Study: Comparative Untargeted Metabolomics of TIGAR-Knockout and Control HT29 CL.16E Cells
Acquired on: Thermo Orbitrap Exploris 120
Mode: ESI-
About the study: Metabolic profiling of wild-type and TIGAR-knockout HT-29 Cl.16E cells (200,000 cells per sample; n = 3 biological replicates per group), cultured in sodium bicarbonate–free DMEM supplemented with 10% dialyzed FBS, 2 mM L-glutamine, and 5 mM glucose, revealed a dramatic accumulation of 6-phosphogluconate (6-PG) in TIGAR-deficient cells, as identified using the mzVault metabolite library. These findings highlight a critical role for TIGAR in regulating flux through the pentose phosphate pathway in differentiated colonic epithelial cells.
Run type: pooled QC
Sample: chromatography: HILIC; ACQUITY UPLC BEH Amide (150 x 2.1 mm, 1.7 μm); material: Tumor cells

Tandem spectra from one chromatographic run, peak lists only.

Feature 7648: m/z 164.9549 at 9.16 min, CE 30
121.030 999
164.955 423
98.963 85
149.009 67

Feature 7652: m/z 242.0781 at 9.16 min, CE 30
202.079 999
203.086 466
198.114 261
223.108 117
126.057 112
202.102 53
141.067 49
128.941 46
201.071 44
184.016 40
58.030 38
61.988 37
180.102 36
116.072 33

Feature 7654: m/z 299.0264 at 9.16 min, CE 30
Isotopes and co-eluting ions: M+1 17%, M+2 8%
202.079 999
299.027 821
282.995 652
203.086 434
241.087 116
202.055 60
150.989 59
283.996 43
184.017 43
253.253 43
243.013 33
281.017 31

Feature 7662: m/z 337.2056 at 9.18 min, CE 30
337.207 999
202.079 611
203.086 279
318.888 131
274.880 73
96.960 62
294.916 21
275.880 20

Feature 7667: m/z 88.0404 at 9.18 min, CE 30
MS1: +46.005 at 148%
87.045 999
87.009 289
88.041 231
88.004 133
88.048 69
87.003 67

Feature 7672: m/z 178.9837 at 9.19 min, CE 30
178.984 999
136.027 185
66.010 142
111.032 68
41.999 53
43.027 43

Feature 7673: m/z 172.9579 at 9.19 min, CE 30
154.947 999
155.947 219
156.944 89
172.958 85

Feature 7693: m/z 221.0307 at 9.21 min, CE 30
178.984 999
221.031 948
202.079 661
203.086 339
179.984 71
78.959 45
196.994 34
80.965 31

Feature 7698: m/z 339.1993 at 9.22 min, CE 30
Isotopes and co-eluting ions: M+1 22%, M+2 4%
202.079 999
203.086 486
299.026 80
119.017 61
202.055 57

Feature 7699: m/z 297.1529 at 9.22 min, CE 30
297.153 999
202.079 944
203.087 448
241.085 77
279.235 39
214.074 33

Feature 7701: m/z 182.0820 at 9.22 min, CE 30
112.961 999
159.009 214
139.076 63
182.081 50
92.049 45
87.884 41

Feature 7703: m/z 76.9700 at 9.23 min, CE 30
76.970 999

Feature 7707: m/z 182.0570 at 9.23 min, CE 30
112.961 999
159.009 183
75.595 41
107.676 40
44.716 37
148.331 35
78.541 34

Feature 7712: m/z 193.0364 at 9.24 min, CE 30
80.965 999
157.002 982
78.959 478
110.036 478
174.901 441
111.020 263
112.015 216
109.942 207
54.027 195
178.159 187
149.036 170
151.015 165
59.915 162

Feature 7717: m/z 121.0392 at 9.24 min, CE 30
93.021 999
77.970 360
78.967 345
76.970 224
61.988 182
41.999 165
66.010 141
41.015 124
79.958 86
95.980 78
78.974 75
119.017 53
102.006 43

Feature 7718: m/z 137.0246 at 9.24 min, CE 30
109.942 999
111.937 971
110.946 64
94.981 61
66.010 60

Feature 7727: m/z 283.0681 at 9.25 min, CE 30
202.079 999
203.086 531
201.069 33

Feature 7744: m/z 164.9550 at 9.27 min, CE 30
121.030 999
164.955 261
149.010 62
98.963 50

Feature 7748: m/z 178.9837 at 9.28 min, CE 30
178.984 999
136.027 213
66.010 167
136.015 74
137.011 63
111.031 59
41.999 57
80.965 55
61.988 45
45.955 45

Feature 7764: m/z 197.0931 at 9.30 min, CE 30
178.984 999
126.056 176
154.947 129
179.984 73

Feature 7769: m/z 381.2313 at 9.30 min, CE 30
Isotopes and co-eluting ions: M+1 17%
381.231 999
202.079 534
203.086 256
202.055 34
96.960 28
126.099 19
65.020 17

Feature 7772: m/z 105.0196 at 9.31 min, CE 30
59.996 999
60.009 125

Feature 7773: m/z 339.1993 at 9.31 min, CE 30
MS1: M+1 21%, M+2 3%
202.079 999
203.086 531
299.027 76
119.017 67
202.975 32
270.151 32
141.044 30

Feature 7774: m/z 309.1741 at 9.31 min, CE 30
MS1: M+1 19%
309.174 999
202.079 706
203.086 323
266.152 95
96.960 79
207.113 69
189.077 57
195.114 49
171.066 40
126.056 32
179.108 25
127.077 25
144.066 23
119.017 22

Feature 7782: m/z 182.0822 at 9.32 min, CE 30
112.961 999
159.009 156
139.076 42

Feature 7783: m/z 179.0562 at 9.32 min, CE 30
136.026 999
66.010 459
41.999 295
137.072 270
79.958 259
137.011 240
119.016 230
136.015 229
111.031 210
94.004 204
148.815 203

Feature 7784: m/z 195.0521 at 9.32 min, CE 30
176.896 999
176.928 446
177.896 92
110.036 52
177.928 42
125.035 41
124.040 39
157.001 38
139.052 33
113.035 33
96.960 32
149.036 31
166.062 31

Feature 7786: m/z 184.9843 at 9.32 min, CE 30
135.945 999
114.958 560
97.066 105
41.999 40
111.045 40
124.077 35
157.051 30

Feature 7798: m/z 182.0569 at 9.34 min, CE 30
112.961 999
159.010 179
41.497 51
43.756 43

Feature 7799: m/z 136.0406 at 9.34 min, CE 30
109.942 999

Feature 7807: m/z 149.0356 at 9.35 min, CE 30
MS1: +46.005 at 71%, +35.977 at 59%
78.959 999
114.937 719
66.010 497
149.035 370
80.965 354
41.999 285
63.029 212

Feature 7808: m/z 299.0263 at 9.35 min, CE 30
299.027 999
202.079 932
282.996 682
203.086 404
283.996 121
241.086 119
253.254 82
59.014 65
208.977 47
150.989 34
224.955 29

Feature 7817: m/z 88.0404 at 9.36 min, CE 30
88.040 999
43.019 478
41.999 246

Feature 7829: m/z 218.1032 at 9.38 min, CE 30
202.079 999
203.086 510
202.055 62
119.977 45
119.017 38

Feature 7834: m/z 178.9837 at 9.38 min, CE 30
178.984 999
66.010 354
136.026 342
111.031 137
41.999 118
136.015 95
137.011 90
93.021 86
78.959 76
80.965 75
140.862 74
127.921 67

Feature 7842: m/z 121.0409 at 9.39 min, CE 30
93.021 999
78.967 331
61.988 279
77.970 273
76.970 232
41.999 176
66.010 170
41.015 108
95.980 69
96.978 69
103.003 58
79.957 57
78.974 57
70.030 55

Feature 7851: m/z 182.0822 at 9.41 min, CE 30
112.961 999
159.010 143
139.077 70
138.020 46
138.055 31
137.113 31

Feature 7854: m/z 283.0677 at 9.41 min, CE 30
202.079 999
203.087 506
202.055 61
212.104 40
57.976 40
243.013 39
192.883 34
213.866 34
222.124 33

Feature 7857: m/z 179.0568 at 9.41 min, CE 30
136.027 999
66.010 745
111.031 479
41.998 443
80.965 328
137.010 323
137.071 296
61.988 275
93.021 267
80.092 254
170.203 233

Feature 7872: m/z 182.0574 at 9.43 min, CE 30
112.961 999
159.009 176
139.077 60
41.999 40
178.047 39
99.869 32

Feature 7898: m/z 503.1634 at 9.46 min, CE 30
202.079 999
203.087 487
202.102 55

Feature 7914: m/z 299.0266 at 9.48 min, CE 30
202.079 999
299.026 669
282.995 571
203.086 423
241.086 107
283.996 87
150.989 56
59.014 49
253.254 41
266.965 36

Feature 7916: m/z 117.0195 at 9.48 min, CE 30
99.926 999
117.019 168

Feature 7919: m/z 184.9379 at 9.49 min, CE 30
135.945 999
114.958 390
97.066 120
113.061 46
41.999 45
141.092 37

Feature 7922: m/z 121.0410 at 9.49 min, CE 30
93.021 999
61.988 341
78.967 327
77.970 278
76.970 220
66.010 197
41.999 173
41.015 148
79.958 124
103.022 64
94.024 64
94.981 61
65.015 50
78.973 47

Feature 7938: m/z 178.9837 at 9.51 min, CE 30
178.984 999
136.026 394
66.010 293
111.032 177
93.021 124
137.011 120
78.959 117
134.915 108
108.934 99
79.957 98
80.966 96
41.999 82
53.954 74

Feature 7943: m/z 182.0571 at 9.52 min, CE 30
112.961 999
159.010 133
139.077 65
41.998 51
64.936 43
58.030 35

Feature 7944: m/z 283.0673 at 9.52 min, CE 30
202.079 999
203.086 461
202.055 56
212.105 44

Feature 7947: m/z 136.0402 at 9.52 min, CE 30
109.942 999

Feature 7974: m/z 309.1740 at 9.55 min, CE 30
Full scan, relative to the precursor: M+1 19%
309.174 999
202.079 856
203.086 393
266.151 113
207.114 74
195.114 60
189.077 58
202.055 48
126.056 48
96.960 44
169.062 37
144.067 34
171.066 31
179.108 31

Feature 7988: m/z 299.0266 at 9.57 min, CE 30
202.079 999
299.027 900
282.995 695
203.086 507
241.085 112
283.996 85
150.989 67
253.254 66
202.102 61
59.014 49
242.087 37
214.074 36

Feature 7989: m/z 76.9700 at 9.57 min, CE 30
76.970 999

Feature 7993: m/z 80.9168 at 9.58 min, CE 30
80.917 999
40.019 38
71.987 25
50.910 25

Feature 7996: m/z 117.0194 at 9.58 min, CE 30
99.926 999

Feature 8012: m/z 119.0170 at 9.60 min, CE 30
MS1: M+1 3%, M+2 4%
93.021 999
61.988 312
78.967 234
77.970 214
41.999 204
66.010 154
76.970 147
79.957 120
41.014 111
94.981 82
95.981 52
92.026 47

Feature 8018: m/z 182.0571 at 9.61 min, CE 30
112.961 999
159.010 181
139.078 77
70.930 54
70.021 52
41.999 50

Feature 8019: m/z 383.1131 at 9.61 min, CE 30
202.079 999
203.086 494
325.184 141
202.055 65
337.347 59
99.009 53
201.071 41
61.989 32
94.981 32
297.346 31

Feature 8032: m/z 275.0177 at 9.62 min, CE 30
202.079 999
166.062 498
203.086 458
80.965 148
194.058 86
110.036 70
149.036 55
192.042 44
97.041 41
139.052 38

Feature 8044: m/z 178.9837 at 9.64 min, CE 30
178.984 999
66.010 352
136.027 337
137.010 151
41.999 134
78.959 101
111.032 95
94.004 87
134.914 85
99.000 82

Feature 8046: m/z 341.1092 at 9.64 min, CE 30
202.079 999
203.086 491
299.026 197
119.017 144

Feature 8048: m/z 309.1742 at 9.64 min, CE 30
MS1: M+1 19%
309.175 999
202.079 804
203.086 423
266.152 91
96.960 82
207.114 81
189.077 69
126.056 55
195.113 30
273.082 27
179.108 27
180.105 27
102.961 26

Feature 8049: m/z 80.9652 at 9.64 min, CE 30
80.965 999
40.019 46

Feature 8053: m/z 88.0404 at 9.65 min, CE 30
88.041 999
41.999 732
43.019 571
44.014 454
54.976 391
52.907 362

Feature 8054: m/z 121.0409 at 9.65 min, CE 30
93.021 999
61.988 243
77.970 212
66.010 202
41.999 177
78.967 173
76.970 156
41.015 111
79.957 75
65.015 55
67.013 46
52.016 45
102.976 45
83.999 42

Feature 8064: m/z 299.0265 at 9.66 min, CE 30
202.079 999
299.027 818
282.995 624
203.086 488
241.086 133
283.994 72
253.255 56
150.989 47
59.014 47
242.089 41
184.015 40
202.980 37

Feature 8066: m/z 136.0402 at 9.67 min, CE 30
109.942 999

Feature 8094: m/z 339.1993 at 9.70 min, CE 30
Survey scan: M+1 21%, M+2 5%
202.079 999
203.086 472
299.028 60
100.969 32

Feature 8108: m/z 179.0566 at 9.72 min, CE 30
136.027 999
66.010 575
111.031 499
41.999 418
137.010 386
93.021 291
119.017 235
94.981 216
94.003 209
136.016 206
136.040 198

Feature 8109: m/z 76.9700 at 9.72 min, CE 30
76.970 999

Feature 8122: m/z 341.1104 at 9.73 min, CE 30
202.079 999
203.086 515
299.026 71
202.055 53
68.995 37
183.012 37

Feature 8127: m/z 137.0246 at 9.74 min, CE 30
109.942 999
111.938 939
110.946 64
66.010 34

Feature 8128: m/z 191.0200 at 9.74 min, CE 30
110.036 999
111.020 373
111.030 158

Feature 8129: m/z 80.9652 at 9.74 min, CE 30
80.965 999
40.019 58

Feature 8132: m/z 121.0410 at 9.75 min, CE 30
93.021 999
61.988 283
77.970 245
78.967 232
41.999 196
76.970 172
66.010 152
79.958 99
41.015 66
65.015 65
67.018 61
103.022 53
90.010 51
78.974 48

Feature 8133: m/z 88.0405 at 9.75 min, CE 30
88.041 999
41.999 754
43.019 617
49.931 457

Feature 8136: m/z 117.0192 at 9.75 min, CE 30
99.926 999

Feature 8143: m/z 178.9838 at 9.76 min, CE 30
178.984 999
136.026 476
66.010 418
41.999 185
137.010 140
111.031 125
137.073 121
135.044 112
93.021 103
79.957 98
153.866 89

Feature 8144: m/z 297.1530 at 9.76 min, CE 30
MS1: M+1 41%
297.153 999
202.079 666
203.086 308
241.086 78
279.234 31
160.845 24
137.940 23
214.075 22

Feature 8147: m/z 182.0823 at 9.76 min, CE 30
112.961 999
159.010 122
139.076 45
138.056 41

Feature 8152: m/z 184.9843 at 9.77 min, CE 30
135.945 999
114.958 526
97.066 93
41.999 60
113.060 50
124.077 35

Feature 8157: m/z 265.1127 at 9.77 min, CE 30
202.079 999
96.960 533
203.086 486
80.965 51

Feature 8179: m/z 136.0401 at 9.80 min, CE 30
109.942 999

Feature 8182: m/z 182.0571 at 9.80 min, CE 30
112.961 999
159.010 116
41.999 53
139.076 48

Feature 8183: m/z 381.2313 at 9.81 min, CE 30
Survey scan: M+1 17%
381.231 999
202.079 648
203.086 273
96.960 51
201.069 21

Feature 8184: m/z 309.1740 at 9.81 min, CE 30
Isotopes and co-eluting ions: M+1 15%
309.174 999
202.079 920
203.086 447
266.150 114
207.113 105
96.960 89
189.077 72
126.056 58
195.114 57
171.066 41
179.108 34
127.077 33
165.067 29
119.017 29

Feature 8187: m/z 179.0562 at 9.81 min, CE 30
136.026 999
137.011 492
111.032 488
66.010 481
93.021 332
41.999 318
79.957 272
80.965 240
136.016 236
113.036 224
122.996 213
78.959 209
59.032 203
53.947 197

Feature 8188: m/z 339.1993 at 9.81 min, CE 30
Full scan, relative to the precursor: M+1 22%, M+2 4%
202.079 999
203.086 481
299.026 55

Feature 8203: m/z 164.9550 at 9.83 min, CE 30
121.030 999
164.955 196
149.010 50

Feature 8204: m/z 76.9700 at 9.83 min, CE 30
76.970 999

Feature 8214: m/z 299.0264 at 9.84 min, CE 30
202.079 999
299.026 827
282.995 643
203.086 528
241.086 155
283.995 86
208.978 45
253.254 44
281.017 43
150.989 40
120.976 35
59.014 34

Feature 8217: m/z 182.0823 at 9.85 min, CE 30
112.961 999
159.010 133
138.021 60
41.998 53
139.077 50
54.976 44
